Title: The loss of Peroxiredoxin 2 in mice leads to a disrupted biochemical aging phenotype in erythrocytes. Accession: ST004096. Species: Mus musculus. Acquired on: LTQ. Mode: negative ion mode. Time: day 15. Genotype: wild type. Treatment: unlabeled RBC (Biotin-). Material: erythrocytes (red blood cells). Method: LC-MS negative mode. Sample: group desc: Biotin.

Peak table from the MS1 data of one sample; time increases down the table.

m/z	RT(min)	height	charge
439.9	4.17	1.8e3	-
441.4	4.17	1.5e3	-
524.5	4.18	2.1e3	-
274.1	4.18	2.0e3	-
674.5	4.18	1.7e3	-
437.8	4.18	1.6e3	-
633.9	4.18	1.4e3	-
497.6	4.18	1.4e3	-
368.5	4.18	1.3e3	-
331.0	4.18	2.5e3	-
354.8	4.18	2.1e3	-
495.9	4.18	1.9e3	-
338.5	4.18	1.8e3	-
673.1	4.18	1.8e3	-
500.5	4.18	1.6e3	-
389.1	4.18	1.5e3	-
429.0	4.18	1.4e3	-
280.5	4.19	3.0e3	-
372.0	4.19	3.0e3	-
502.2	4.19	2.9e3	-
327.1	4.19	2.3e3	-
522.8	4.19	2.1e3	-
562.4	4.19	1.8e3	1
386.7	4.19	1.7e3	-
350.6	4.19	1.6e3	-
512.8	4.19	1.6e3	-
310.6	4.19	1.5e3	-
533.9	4.19	1.4e3	-
559.6	4.19	1.3e3	-
405.3	4.19	1.3e3	-
237.2	4.20	3.3e3	-
194.2	4.20	3.3e3	-
272.7	4.20	2.6e3	-
265.2	4.20	2.0e3	-
238.2	4.20	2.0e3	-
514.2	4.20	1.5e3	-
586.9	4.20	1.4e3	-
329.4	4.21	3.3e3	-
398.8	4.21	2.4e3	-
717.3	4.21	1.9e3	-
